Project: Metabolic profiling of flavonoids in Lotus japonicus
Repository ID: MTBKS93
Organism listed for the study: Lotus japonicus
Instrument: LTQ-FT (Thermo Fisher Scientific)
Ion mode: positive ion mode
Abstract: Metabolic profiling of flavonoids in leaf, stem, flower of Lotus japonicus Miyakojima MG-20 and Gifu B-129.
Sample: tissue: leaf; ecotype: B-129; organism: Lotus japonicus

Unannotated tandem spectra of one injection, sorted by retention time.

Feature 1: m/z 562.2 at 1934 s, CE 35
- MINOR [<15%]: 266.0 / 282.0 / 283.0 / 284.0 / 447.0 / 468.3 / 474.3 / 474.6 / 474.9 / 475.1 / 475.4 / 475.7 / 513.4 / 543.0 / 544.1
- MODERATE [15-50%]: 401.0 / 446.1
- MAJOR [>50%]: 400.0

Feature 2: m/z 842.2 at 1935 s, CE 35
- MINOR [<15%]: 288.1 / 433.8 / 594.1 / 595.0 / 711.2 / 711.7 / 794.9 / 799.2 / 805.1 / 806.9 / 818.7 / 823.0 / 823.3 / 825.0 / 832.7
- MODERATE [15-50%]: 409.8
- MAJOR [>50%]: 287.0 / 433.0

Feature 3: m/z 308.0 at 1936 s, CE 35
- MINOR [<15%]: 174.9 / 179.9 / 202.9 / 208.0 / 209.0 / 210.0 / 215.8 / 237.9 / 246.0 / 266.7 / 266.9 / 280.9 / 281.8
- MODERATE [15-50%]: 201.8 / 245.0
- MAJOR [>50%]: 244.0 / 265.8 / 279.9

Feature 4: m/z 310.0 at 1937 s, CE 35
- MINOR [<15%]: 174.9 / 176.9 / 201.9 / 202.9 / 208.0 / 209.0 / 240.0 / 266.8 / 268.9 / 282.9
- MODERATE [15-50%]: 203.9 / 243.9 / 244.9 / 247.0 / 281.0
- MAJOR [>50%]: 246.0 / 267.8 / 281.9

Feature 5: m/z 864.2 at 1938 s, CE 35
- MINOR [<15%]: 431.1 / 433.1 / 717.1 / 720.1 / 779.1
- MODERATE [15-50%]: 432.1 / 719.1
- MAJOR [>50%]: 718.0

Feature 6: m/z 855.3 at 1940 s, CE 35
- MINOR [<15%]: 548.9 / 692.9 / 749.5 / 769.4 / 775.7 / 796.0 / 802.3 / 811.7 / 828.4 / 828.8 / 828.9 / 836.5 / 836.8 / 837.7 / 843.4
- MODERATE [15-50%]: 837.2
- MAJOR [>50%]: 287.0 / 433.0

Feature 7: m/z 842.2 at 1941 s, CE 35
- MINOR [<15%]: 594.9
- MODERATE [15-50%]: 409.9
- MAJOR [>50%]: 287.0 / 432.9

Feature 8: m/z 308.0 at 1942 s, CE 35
- MINOR [<15%]: 174.9 / 177.0 / 179.9 / 202.9 / 208.0 / 209.0 / 215.9 / 222.8 / 237.9 / 266.8 / 280.9 / 289.0
- MODERATE [15-50%]: 201.8 / 245.0
- MAJOR [>50%]: 243.9 / 265.8 / 279.9

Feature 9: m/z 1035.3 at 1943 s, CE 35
- MINOR [<15%]: 376.8 / 404.9 / 594.7 / 810.2 / 987.0
- MODERATE [15-50%]: 405.1 / 422.8 / 585.1 / 602.3 / 602.7 / 933.0 / 976.5 / 981.8 / 986.3 / 995.9 / 1007.2 / 1017.0
- MAJOR [>50%]: 432.9

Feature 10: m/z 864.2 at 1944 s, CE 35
- MINOR [<15%]: 347.0 / 431.1 / 433.1 / 717.2 / 719.9 / 720.2 / 779.0
- MODERATE [15-50%]: 432.1 / 719.1
- MAJOR [>50%]: 718.1

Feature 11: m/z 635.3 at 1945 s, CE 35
- MODERATE [15-50%]: 230.7 / 230.9 / 248.8 / 249.1 / 260.9 / 264.8 / 371.0 / 388.9 / 406.8 / 505.0 / 536.9 / 562.9 / 607.9 / 624.3
- MAJOR [>50%]: 193.0 / 210.9 / 211.1 / 459.1

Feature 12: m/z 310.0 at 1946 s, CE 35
- MINOR [<15%]: 174.9 / 201.9 / 207.9 / 209.0 / 210.1 / 211.0 / 266.9 / 268.9 / 281.0 / 282.9
- MODERATE [15-50%]: 177.0 / 203.9 / 244.0 / 245.0 / 246.9
- MAJOR [>50%]: 245.9 / 267.8 / 281.9

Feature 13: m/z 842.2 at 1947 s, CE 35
- MINOR [<15%]: 288.0 / 594.7 / 595.0 / 710.8 / 711.1 / 712.6 / 756.1 / 767.4 / 795.0 / 797.0 / 800.5 / 805.0 / 822.4 / 822.8 / 823.8
- MODERATE [15-50%]: 409.8
- MAJOR [>50%]: 287.1 / 432.9

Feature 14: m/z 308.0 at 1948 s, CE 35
- MINOR [<15%]: 180.0 / 202.8 / 203.0 / 208.0 / 209.0 / 216.0 / 222.8 / 237.8 / 246.0 / 266.8 / 281.0 / 289.1
- MODERATE [15-50%]: 174.9 / 201.8 / 245.0
- MAJOR [>50%]: 243.9 / 265.8 / 280.0

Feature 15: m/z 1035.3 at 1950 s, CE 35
- MODERATE [15-50%]: 404.9 / 422.9 / 440.0 / 440.5 / 584.7 / 585.2 / 602.7 / 706.8 / 872.1 / 912.7 / 965.6 / 996.3 / 1013.3 / 1015.3 / 1016.5 / 1017.1 / 1021.6
- MAJOR [>50%]: 433.0

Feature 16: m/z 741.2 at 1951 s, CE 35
- MINOR [<15%]: 449.1 / 480.9 / 481.9 / 577.2 / 586.6 / 594.1 / 629.3 / 694.2 / 694.8 / 697.5 / 713.7 / 719.1 / 723.2 / 724.2 / 729.8
- MODERATE [15-50%]: 594.9
- MAJOR [>50%]: 287.0 / 432.9

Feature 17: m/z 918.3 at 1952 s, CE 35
- MINOR [<15%]: 487.1 / 559.0 / 588.8 / 720.8 / 774.1
- MODERATE [15-50%]: 486.1 / 773.1
- MAJOR [>50%]: 772.1

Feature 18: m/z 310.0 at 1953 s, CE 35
- MINOR [<15%]: 201.9 / 208.0 / 209.0 / 211.0 / 239.9 / 266.8 / 268.8 / 280.8 / 281.1 / 283.0
- MODERATE [15-50%]: 176.9 / 203.9 / 243.9 / 245.0 / 246.9
- MAJOR [>50%]: 245.9 / 267.9 / 281.9

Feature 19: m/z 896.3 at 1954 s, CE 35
- MODERATE [15-50%]: 284.0 / 518.9 / 827.5 / 837.4 / 837.7 / 838.0 / 853.3 / 855.4 / 871.5 / 872.9 / 875.9 / 876.8 / 877.6 / 877.8 / 878.0 / 878.5
- MAJOR [>50%]: 302.0 / 463.9

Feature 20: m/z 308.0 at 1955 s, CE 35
- MINOR [<15%]: 174.9 / 179.9 / 202.9 / 208.0 / 209.0 / 216.0 / 222.9 / 237.9 / 246.0 / 261.1 / 266.8 / 280.9
- MODERATE [15-50%]: 201.9 / 245.0
- MAJOR [>50%]: 243.9 / 265.8 / 279.9

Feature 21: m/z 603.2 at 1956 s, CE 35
- MINOR [<15%]: 260.0 / 334.8 / 531.0 / 533.0 / 548.5 / 549.2 / 559.3 / 571.5 / 572.1 / 576.1 / 584.0
- MODERATE [15-50%]: 412.6 / 540.1 / 548.9 / 587.0
- MAJOR [>50%]: 423.9 / 585.8 / 586.1

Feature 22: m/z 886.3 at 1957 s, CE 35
- MINOR [<15%]: 274.0 / 287.0 / 292.0 / 436.1 / 454.9 / 455.3 / 553.7 / 594.9 / 799.4 / 829.3 / 829.8 / 849.1 / 849.6 / 851.1 / 868.1 / 870.4
- MODERATE [15-50%]: 432.8
- MAJOR [>50%]: 454.0

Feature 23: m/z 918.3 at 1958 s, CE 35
- MINOR [<15%]: 487.1 / 558.9 / 774.0 / 774.3
- MODERATE [15-50%]: 486.1 / 773.1
- MAJOR [>50%]: 772.1

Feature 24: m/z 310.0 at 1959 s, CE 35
- MINOR [<15%]: 174.9 / 176.9 / 208.0 / 209.0 / 239.9 / 246.7 / 247.0 / 266.8 / 268.8 / 282.9
- MODERATE [15-50%]: 201.9 / 203.9 / 243.9 / 245.0 / 281.0
- MAJOR [>50%]: 245.9 / 267.8 / 281.9

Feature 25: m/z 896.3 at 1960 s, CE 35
- MODERATE [15-50%]: 301.9 / 698.8 / 721.3 / 734.9 / 735.1 / 748.1 / 751.1 / 837.9 / 840.2 / 844.8 / 847.6 / 851.1 / 864.2 / 878.0
- MAJOR [>50%]: 283.9 / 463.8 / 464.0 / 879.6

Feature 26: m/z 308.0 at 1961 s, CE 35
- MINOR [<15%]: 174.8 / 175.0 / 180.0 / 202.8 / 207.9 / 215.9 / 237.9 / 246.0 / 266.8 / 267.9 / 280.9 / 281.8
- MODERATE [15-50%]: 201.9 / 209.0 / 244.9
- MAJOR [>50%]: 243.9 / 265.8 / 279.9

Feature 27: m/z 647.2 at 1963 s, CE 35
- MINOR [<15%]: 399.1 / 467.0 / 487.2 / 514.2 / 561.1 / 584.0 / 584.3 / 584.9 / 585.2 / 586.1 / 586.6 / 596.1 / 628.1 / 636.0
- MODERATE [15-50%]: 604.2 / 630.1
- MAJOR [>50%]: 603.2 / 629.1

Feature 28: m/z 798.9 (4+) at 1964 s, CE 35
- MODERATE [15-50%]: 767.3 / 767.9 / 772.7 / 824.3 / 880.9 / 912.8 / 932.6 / 932.8 / 974.5 / 974.9 / 990.9 / 991.1 / 991.4 / 992.4 / 997.7 / 999.1
- MAJOR [>50%]: 998.2 / 998.5

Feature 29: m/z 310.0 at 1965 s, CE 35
- MINOR [<15%]: 174.9 / 176.8 / 201.9 / 202.9 / 208.0 / 209.0 / 239.8 / 247.0 / 266.9 / 268.8 / 280.9
- MODERATE [15-50%]: 203.9 / 244.1 / 245.0 / 282.9
- MAJOR [>50%]: 246.0 / 267.9 / 281.9

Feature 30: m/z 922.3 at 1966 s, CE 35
- MINOR [<15%]: 487.0 / 490.0 / 491.1 / 777.0 / 777.3 / 866.2 / 888.0 / 888.8 / 911.9
- MODERATE [15-50%]: 489.1 / 774.1 / 774.3 / 775.0 / 775.2 / 776.1 / 871.8
- MAJOR [>50%]: 287.0 / 432.9
